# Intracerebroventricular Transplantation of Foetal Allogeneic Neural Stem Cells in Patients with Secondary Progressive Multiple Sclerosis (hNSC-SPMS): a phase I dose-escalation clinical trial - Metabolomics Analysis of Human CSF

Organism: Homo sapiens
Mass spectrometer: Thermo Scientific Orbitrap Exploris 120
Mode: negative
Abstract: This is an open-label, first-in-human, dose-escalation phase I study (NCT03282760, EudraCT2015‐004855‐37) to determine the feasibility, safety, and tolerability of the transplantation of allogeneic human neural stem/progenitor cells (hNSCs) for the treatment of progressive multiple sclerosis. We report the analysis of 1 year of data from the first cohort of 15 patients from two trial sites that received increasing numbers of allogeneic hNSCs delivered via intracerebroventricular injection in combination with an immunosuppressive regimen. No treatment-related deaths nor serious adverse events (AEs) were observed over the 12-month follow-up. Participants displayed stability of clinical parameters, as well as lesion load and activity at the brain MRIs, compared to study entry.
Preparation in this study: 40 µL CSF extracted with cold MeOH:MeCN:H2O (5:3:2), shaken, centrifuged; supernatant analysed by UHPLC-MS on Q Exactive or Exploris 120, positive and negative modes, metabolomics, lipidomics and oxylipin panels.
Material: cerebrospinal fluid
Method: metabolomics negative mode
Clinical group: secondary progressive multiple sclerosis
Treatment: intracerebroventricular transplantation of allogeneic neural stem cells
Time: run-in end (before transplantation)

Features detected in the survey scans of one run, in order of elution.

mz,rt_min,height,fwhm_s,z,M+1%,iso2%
365.2465,3.40,3.1e5,18,1,27,-
748.1898,3.40,1.2e5,4,-,-,-
735.1443,3.40,8.0e4,2,1,51,-
669.2984,3.40,7.3e4,4,-,-,-
750.1652,3.40,7.3e4,2,-,-,-
190.8847,3.40,6.4e4,13,-,-,-
141.0169,3.40,9.6e5,4,-,-,-
723.1443,3.40,5.5e5,3,1,57,15
815.1788,3.40,4.2e5,5,1,63,49
730.1789,3.40,3.0e5,4,-,-,-
611.1331,3.40,1.7e5,4,1,49,-
955.1218,3.40,8.9e4,5,-,-,-
951.1248,3.41,3.8e5,4,1,71,72
731.1758,3.41,1.7e5,4,1,64,-
160.9115,3.41,7.1e4,4,-,-,-
147.0187,3.41,6.8e4,8,-,-,-
954.1230,3.42,1.7e5,4,-,-,-
613.1304,3.42,6.6e4,3,-,-,-
269.2486,3.42,2.9e5,2,1,20,-
655.0680,3.43,7.4e4,3,-,-,-
123.9021,3.43,6.5e5,32,-,-,-
785.1091,3.44,4.2e5,3,1,33,-
653.0884,3.44,1.5e5,7,1,49,-
864.0737,3.44,1.1e5,3,1,53,-
255.0879,3.44,7.6e4,4,-,-,-
153.8686,3.44,7.2e4,15,-,-,-
861.0742,3.44,2.8e5,4,1,87,74
871.1104,3.44,1.0e5,2,1,88,101
611.0965,3.44,6.3e4,1,-,-,-
825.1422,3.45,9.9e4,4,-,-,-
836.1323,3.45,6.6e4,4,-,-,-
896.1546,3.45,5.0e5,4,-,-,-
805.1042,3.45,4.1e5,4,-,-,-
579.1248,3.45,1.6e5,2,1,55,38
519.1035,3.46,3.2e5,2,1,36,22
555.0802,3.46,8.7e4,2,-,-,-
895.1545,3.46,8.2e5,4,-,-,-
803.1062,3.46,6.3e5,4,1,57,-
897.1533,3.46,2.2e5,6,-,-,-
859.0913,3.46,2.1e5,2,1,39,-
857.0928,3.46,1.7e5,2,-,-,-
821.1167,3.46,1.5e5,3,1,74,-
858.0932,3.46,1.5e5,2,-,-,-
403.0921,3.46,1.3e5,2,-,-,-
475.1317,3.46,1.2e5,2,-,-,-
557.0774,3.46,6.8e4,2,-,-,-
160.9374,3.47,8.1e4,2,-,-,-
535.1531,3.47,6.6e4,1,-,-,-
126.9050,3.47,4.5e5,2,-,-,-
93.0206,3.47,1.2e5,2,-,-,-
795.1468,3.48,6.9e5,2,1,60,74
822.1662,3.48,2.0e5,2,1,43,51
371.0659,3.48,1.9e5,4,1,28,21
446.0843,3.48,7.7e4,3,-,-,-
136.8632,3.48,3.2e5,8,-,-,-
171.8317,3.48,9.0e4,2,-,-,-
309.1742,3.48,8.2e4,14,-,-,-
667.1414,3.49,1.9e5,6,1,53,-
793.1678,3.49,1.6e5,4,-,-,-
536.3809,3.49,1.3e5,10,-,-,-
130.9573,3.49,7.0e4,9,-,-,-
393.2958,3.49,6.3e4,14,-,-,-
295.2644,3.49,7.7e4,3,-,-,-
126.9050,3.50,4.7e5,2,-,-,-
366.2686,3.50,5.1e5,15,-,-,-
794.1684,3.50,1.3e5,5,1,73,46
783.0910,3.50,6.9e4,4,-,-,-
367.2618,3.51,1.0e6,16,-,-,-
201.9061,3.51,1.4e5,14,-,-,-
118.9696,3.51,1.1e5,13,-,-,-
647.1098,3.51,7.8e4,10,-,-,-
241.0742,3.51,6.2e4,5,-,-,-
934.1285,3.51,1.7e5,8,-,-,-
119.9470,3.51,1.5e5,15,-,-,-
143.9914,3.51,7.3e4,11,-,-,-
155.0018,3.52,4.3e5,11,-,-,-
248.0800,3.52,2.9e5,15,-,-,-
171.8320,3.52,9.9e4,2,-,-,-
126.9359,3.52,7.6e4,14,-,-,-
929.1328,3.52,9.3e5,7,1,76,92
705.0968,3.52,7.6e4,1,-,-,-
162.8662,3.52,6.3e4,5,-,-,-
956.1514,3.53,2.7e5,3,1,77,68
524.1117,3.53,1.1e5,15,-,-,-
898.1528,3.53,9.9e4,2,1,38,-
935.1270,3.53,7.5e4,8,-,-,-
761.1498,3.53,3.4e5,2,1,63,60
373.0452,3.53,2.5e5,2,1,23,19
225.0076,3.53,8.3e4,3,-,-,-
824.1454,3.54,3.8e5,2,1,67,52
879.0853,3.54,1.2e5,2,1,84,78
781.0943,3.54,6.2e4,5,1,63,-
126.9050,3.54,4.4e5,3,-,-,-
136.8632,3.55,3.7e5,4,-,-,-
283.0315,3.55,6.9e4,3,-,-,-
803.1602,3.55,3.3e5,4,1,69,62
501.0863,3.55,9.7e4,10,-,-,-
733.1648,3.55,6.5e4,4,1,74,-
149.0096,3.55,5.0e5,4,-,-,-
161.9136,3.55,1.7e5,13,-,-,-
485.2711,3.55,6.2e4,8,-,-,-
499.0895,3.56,5.5e5,21,-,-,-
78.9189,3.56,4.2e5,8,-,-,-
92.9280,3.56,2.6e5,13,-,-,-
169.8336,3.56,2.4e5,10,-,-,-
146.9660,3.56,8.6e4,9,-,-,-
121.9441,3.56,6.9e4,9,-,-,-
418.3443,3.56,6.4e4,2,-,-,-
444.2449,3.56,6.2e4,11,-,-,-
968.2241,3.56,1.8e5,4,1,94,51
735.1627,3.56,6.2e4,3,1,63,-
945.2018,3.57,6.5e5,6,1,54,22
342.1778,3.57,7.6e4,11,-,-,-
80.9168,3.57,4.5e5,3,-,-,-
500.0895,3.57,1.9e5,17,-,-,-
74.9908,3.57,7.9e4,4,-,-,-
759.1707,3.57,6.5e4,4,1,62,-
857.0926,3.58,5.0e5,2,1,75,94
795.1467,3.58,2.7e5,3,1,78,78
731.0670,3.58,7.8e4,2,1,65,-
884.1122,3.58,7.1e4,2,1,88,70
944.2035,3.58,1.0e6,6,-,-,-
821.1165,3.58,2.0e5,2,1,58,67
171.8319,3.59,1.0e5,5,-,-,-
579.0704,3.59,9.0e4,3,1,48,-
948.1999,3.59,6.7e4,6,-,-,-
371.0659,3.59,1.9e5,2,1,21,-
735.1438,3.59,1.6e5,2,1,70,100
423.0740,3.59,1.2e5,18,-,-,-
173.8290,3.59,6.7e4,8,-,-,-
341.1740,3.59,6.8e5,12,-,-,-
92.0216,3.59,9.6e4,4,-,-,-
721.0935,3.59,7.5e4,1,-,-,-
136.8632,3.60,4.1e5,2,-,-,-
176.8842,3.60,6.9e4,5,-,-,-
163.0401,3.60,6.3e4,4,-,-,-
112.9878,3.60,1.4e6,3,1,4,-
368.2656,3.60,2.2e5,11,-,-,-
174.8871,3.60,1.8e5,17,-,-,-
162.8663,3.60,1.1e5,5,-,-,-
873.1071,3.60,8.3e4,3,1,66,-
872.1095,3.60,7.5e4,3,-,-,-
497.0928,3.61,1.2e6,17,1,31,-
343.1710,3.61,3.0e5,12,-,-,-
343.8856,3.61,6.9e4,5,-,-,-
952.2348,3.61,6.4e4,5,-,-,-
118.9183,3.61,7.0e5,2,-,-,-
159.9393,3.61,4.7e5,7,-,-,-
121.0295,3.61,7.5e4,11,-,-,-
685.1152,3.61,7.1e4,2,-,-,-
160.8692,3.62,9.6e4,4,-,-,-
748.1484,3.62,7.4e5,2,1,62,44
134.8661,3.62,5.0e5,19,-,-,-
685.1517,3.62,4.5e5,2,1,58,44
127.8973,3.62,3.2e5,15,-,-,-
505.0512,3.62,2.6e5,3,1,33,28
223.7983,3.62,1.2e5,6,-,-,-
224.8035,3.62,6.2e4,5,-,-,-
158.8709,3.63,4.1e5,9,-,-,-
803.0868,3.63,3.4e5,2,1,79,47
167.8367,3.63,2.8e5,14,-,-,-
667.1411,3.63,2.6e5,2,1,56,40
256.8463,3.63,2.2e5,16,-,-,-
295.2642,3.63,1.4e5,3,-,-,-
160.9375,3.63,1.3e5,9,-,-,-
162.8663,3.63,1.3e5,2,-,-,-
171.8318,3.63,9.9e4,2,-,-,-
523.0620,3.63,7.3e4,3,-,-,-
785.1101,3.63,1.6e5,4,1,49,-
861.0732,3.63,1.5e5,2,-,-,-
257.8465,3.63,6.8e4,4,-,-,-
134.8649,3.64,9.6e5,16,-,-,-
136.8632,3.64,4.5e5,4,-,-,-
126.9050,3.64,3.8e5,9,-,-,-
212.8347,3.64,9.1e4,4,-,-,-
225.7960,3.64,7.7e4,3,-,-,-
113.9914,3.64,7.1e4,1,-,-,-
125.9003,3.64,9.3e5,10,-,-,-
118.9183,3.64,7.1e5,3,-,-,-
806.1349,3.64,4.6e5,4,1,81,61
125.8991,3.64,5.5e5,14,-,-,-
366.2222,3.64,1.2e5,3,-,-,-
589.3365,3.64,1.0e5,3,-,-,-
351.2028,3.64,9.6e4,2,-,-,-
863.0740,3.64,8.9e4,2,-,-,-
862.0754,3.64,8.9e4,3,-,-,-
194.9059,3.64,8.1e4,11,-,-,-
810.1316,3.64,7.1e4,2,-,-,-
221.8004,3.65,1.6e5,5,-,-,-
221.0664,3.65,1.0e5,2,-,-,-
115.0401,3.65,9.1e4,1,-,-,-
130.9312,3.65,9.0e4,2,-,-,-
149.9447,3.65,8.3e4,2,-,-,-
953.1227,3.65,7.7e4,1,-,-,-
214.8593,3.65,7.1e4,5,-,-,-
803.1037,3.65,2.3e5,4,-,-,-
804.1057,3.65,2.2e5,2,-,-,-
731.0666,3.65,1.5e5,2,-,-,-
284.2676,3.65,1.5e5,1,-,-,-
367.2153,3.65,8.2e4,2,-,-,-
241.2173,3.65,8.2e4,2,-,-,-
112.0153,3.65,8.2e4,2,-,-,-
824.1456,3.66,6.1e5,2,-,-,-
676.0942,3.66,5.1e5,2,-,-,-
857.0926,3.66,3.7e5,3,-,-,-
859.0904,3.66,3.6e5,2,1,54,-
822.1167,3.66,3.5e5,2,-,-,-
823.1148,3.66,2.9e5,1,-,-,-
732.1170,3.66,2.7e5,2,-,-,-
733.1173,3.66,2.2e5,2,1,66,-
805.1046,3.66,2.1e5,1,1,44,-
256.2364,3.66,1.9e5,3,-,-,-
732.0665,3.66,1.4e5,1,-,-,-
733.0641,3.66,1.1e5,2,-,-,-
596.1205,3.66,1.0e5,1,-,-,-
653.0883,3.66,9.7e4,3,-,-,-
276.0537,3.66,8.5e4,2,-,-,-
306.2012,3.66,8.3e4,10,-,-,-
879.0852,3.66,4.4e5,2,-,-,-
858.0941,3.66,3.8e5,2,-,-,-
71.0139,3.66,1.5e5,2,-,-,-
103.0037,3.66,1.2e5,2,-,-,-
157.1234,3.66,9.1e4,2,-,-,-
80.9169,3.67,6.1e5,19,-,-,-
880.0856,3.67,4.1e5,2,1,74,52
443.2421,3.67,3.5e5,8,-,-,-
581.1040,3.67,1.6e5,2,-,-,-
156.9909,3.67,8.9e4,2,-,-,-
825.1455,3.67,5.4e5,2,1,70,-
821.1163,3.67,3.6e5,2,-,-,-
761.1494,3.67,3.5e5,2,1,51,-
731.1209,3.67,2.7e5,2,-,-,-
465.3073,3.67,1.8e5,3,-,-,-
753.1031,3.67,1.5e5,2,-,-,-
132.9002,3.67,1.1e5,12,-,-,-
317.0723,3.68,4.1e5,4,-,-,-
468.2892,3.68,2.6e5,5,-,-,-
160.8680,3.68,2.4e5,4,-,-,-
211.0465,3.68,2.0e5,2,-,-,-
147.9465,3.68,1.7e5,3,-,-,-
299.0988,3.68,1.3e6,7,-,-,-
511.3585,3.68,6.9e5,9,-,-,-
92.0216,3.68,6.4e5,3,-,-,-
277.0514,3.68,5.8e5,5,-,-,-
419.1514,3.68,5.4e5,3,-,-,-
115.0037,3.68,4.3e5,5,-,-,-
587.3394,3.68,3.9e5,3,-,-,-
93.0014,3.68,3.2e5,2,-,-,-
611.3836,3.68,2.5e5,7,-,-,-
217.8539,3.68,2.2e5,3,-,-,-
169.0345,3.68,1.8e5,5,-,-,-
611.3301,3.68,1.7e5,2,-,-,-
300.0981,3.68,1.6e5,3,-,-,-
653.4588,3.68,1.4e5,3,-,-,-
275.0543,3.68,1.4e6,4,-,-,-
373.0451,3.68,9.3e5,4,1,25,-
241.0392,3.68,6.9e5,3,-,-,-
74.9908,3.68,6.6e5,4,-,-,-
299.0264,3.68,6.5e5,3,-,-,-
112.9881,3.68,6.5e5,2,-,-,-
801.1975,3.68,5.5e5,2,1,65,-
701.5944,3.68,5.4e5,2,1,66,-
321.0628,3.68,5.2e5,3,-,-,-
365.1640,3.68,5.0e5,8,-,-,-
521.0828,3.68,4.5e5,5,1,33,42
315.0579,3.68,4.4e5,4,-,-,-
227.0219,3.68,3.9e5,3,-,-,-
247.0439,3.68,3.5e5,4,-,-,-
576.1613,3.68,3.3e5,4,-,-,-
173.0251,3.68,3.2e5,3,-,-,-
135.8948,3.68,2.9e5,3,-,-,-
299.0809,3.68,2.8e5,9,-,-,-
846.2032,3.68,2.2e5,6,-,-,-
421.1484,3.68,2.1e5,4,-,-,-
781.0941,3.68,2.1e5,3,-,-,-
112.9550,3.68,1.7e5,10,-,-,-
618.4844,3.68,1.6e5,5,-,-,-
243.0533,3.69,1.1e6,3,-,-,-
136.8917,3.69,8.2e5,9,-,-,-
467.2866,3.69,7.6e5,8,-,-,-
800.1965,3.69,4.5e5,3,-,-,-
677.5497,3.69,2.9e5,6,1,57,-
74.9900,3.69,2.9e5,4,-,-,-
337.2363,3.69,2.1e5,2,-,-,-
221.0668,3.69,1.6e5,20,-,-,-
371.1382,3.69,1.5e5,4,-,-,-
242.0383,3.69,1.3e5,2,-,-,-
126.9647,3.69,7.4e5,22,-,-,-
93.0189,3.69,3.7e5,2,-,-,-
465.1098,3.69,2.5e5,3,-,-,-
847.2029,3.69,2.4e5,3,-,-,-
167.0435,3.70,3.9e5,5,-,-,-
156.9447,3.70,3.3e5,12,-,-,-
535.4128,3.70,2.0e5,2,-,-,-
445.2391,3.70,1.8e5,5,-,-,-
159.9425,3.70,1.2e5,11,-,-,-
226.0616,3.70,5.2e5,4,-,-,-
99.9258,3.70,3.7e5,7,-,-,-
93.0204,3.70,2.1e5,4,-,-,-
300.0435,3.70,1.6e5,5,-,-,-
153.8685,3.70,1.0e5,2,-,-,-
78.9189,3.71,5.8e5,59,-,-,-
447.0641,3.71,4.9e5,4,-,-,-
617.4822,3.71,3.1e5,5,-,-,-
679.5469,3.71,1.5e5,1,-,-,-
316.0572,3.71,1.5e5,2,-,-,-
501.0871,3.71,1.5e5,2,-,-,-
226.0319,3.71,1.3e5,4,-,-,-
132.9002,3.71,1.2e5,3,-,-,-
161.9136,3.71,1.2e5,5,-,-,-
803.0870,3.71,1.1e6,2,1,67,59
667.1413,3.71,1.0e6,2,1,68,43
159.9393,3.71,6.8e5,8,-,-,-
931.1306,3.71,2.9e5,4,1,71,-
929.1325,3.71,2.5e5,5,-,-,-
746.1181,3.71,2.3e5,2,-,-,-
407.2655,3.71,2.2e5,7,-,-,-
747.1158,3.71,2.1e5,2,-,-,-
677.1045,3.71,2.1e5,2,-,-,-
745.1179,3.71,2.0e5,4,-,-,-
678.1047,3.71,1.8e5,2,-,-,-
500.0903,3.71,1.6e5,4,-,-,-
677.4492,3.71,1.4e5,4,-,-,-
655.1228,3.72,5.1e5,2,1,30,-
248.0799,3.72,3.5e5,4,-,-,-
523.0622,3.72,3.5e5,2,1,44,-
88.0040,3.72,7.9e5,3,-,-,-
825.1457,3.72,2.6e5,2,-,-,-
896.1552,3.72,2.4e5,5,-,-,-
366.2215,3.72,1.8e5,2,-,-,-
375.0419,3.72,1.7e5,2,-,-,-
160.9375,3.72,1.5e5,3,-,-,-
216.8538,3.73,7.9e5,4,-,-,-
880.0863,3.73,3.8e5,2,-,-,-
256.8464,3.73,2.9e5,4,-,-,-
930.1334,3.73,2.0e5,3,-,-,-
465.3074,3.73,1.6e5,3,-,-,-
214.8593,3.73,9.8e4,3,-,-,-
509.0644,3.73,9.6e4,1,-,-,-
881.0844,3.73,4.2e5,2,1,36,-
879.0853,3.73,3.8e5,2,-,-,-
761.1492,3.73,2.9e5,2,1,65,60
826.1437,3.73,2.3e5,2,1,65,-
68.9958,3.73,1.9e5,3,-,-,-
236.0963,3.73,1.2e5,2,-,-,-
821.1163,3.73,4.7e5,2,1,82,85
859.0908,3.73,2.8e5,2,-,-,-
648.1278,3.73,1.6e5,4,1,59,-
731.0663,3.73,1.6e5,2,-,-,-
897.1532,3.73,1.5e5,5,-,-,-
779.1156,3.73,1.3e5,3,-,-,-
325.1844,3.73,1.2e5,2,-,-,-
861.0882,3.73,1.2e5,1,-,-,-
392.3175,3.73,1.1e5,3,-,-,-
93.0014,3.73,8.8e4,3,-,-,-
135.9710,3.73,6.8e4,2,-,-,-
65.0145,3.74,6.7e5,4,-,-,-
893.1559,3.74,6.1e5,5,1,84,68
803.1064,3.74,3.9e5,2,1,65,52
858.0935,3.74,2.0e5,2,-,-,-
474.3883,3.74,1.6e5,3,-,-,-
780.1160,3.74,1.6e5,2,-,-,-
683.1727,3.74,1.1e5,6,-,-,-
395.2746,3.74,9.5e4,4,-,-,-
955.1219,3.74,7.8e4,1,-,-,-
581.1404,3.74,1.7e5,3,-,-,-
300.1024,3.74,1.2e5,2,-,-,-
804.1604,3.74,1.0e5,2,-,-,-
187.0612,3.74,9.3e4,3,-,-,-
161.1004,3.74,7.7e4,2,-,-,-
87.0088,3.75,5.0e5,5,-,-,-
285.0832,3.75,3.0e5,3,-,-,-
166.9937,3.75,2.8e5,9,-,-,-
248.5818,3.75,1.5e5,1,-,-,-
371.1383,3.75,1.4e5,3,-,-,-
269.2486,3.75,1.0e5,3,-,-,-
171.0663,3.75,9.9e4,2,-,-,-
341.1740,3.75,5.6e5,3,1,18,-
507.1215,3.75,5.4e5,5,-,-,-
645.1305,3.75,5.4e5,3,1,54,59
593.3733,3.75,4.7e5,7,1,52,-
425.1855,3.75,3.5e5,3,-,-,-
535.0986,3.75,2.9e5,2,1,49,-
253.2172,3.75,2.9e5,4,1,26,-
449.2945,3.75,2.7e5,3,-,-,-
121.0295,3.75,2.1e5,2,-,-,-
372.2940,3.75,2.0e5,2,-,-,-
512.3619,3.75,1.8e5,19,-,-,-
817.1580,3.75,1.8e5,4,-,-,-
241.2173,3.75,1.8e5,16,-,-,-
371.0659,3.75,1.7e5,4,-,-,-
241.0745,3.75,1.6e5,3,-,-,-
163.0401,3.75,1.5e5,4,-,-,-
237.0985,3.75,1.4e5,5,-,-,-
140.9861,3.75,1.3e5,2,-,-,-
207.1058,3.75,1.2e5,4,-,-,-
678.5524,3.75,1.2e5,2,-,-,-
403.2887,3.75,1.2e5,3,-,-,-
519.1036,3.75,1.1e5,4,-,-,-
443.1416,3.75,1.1e5,2,-,-,-
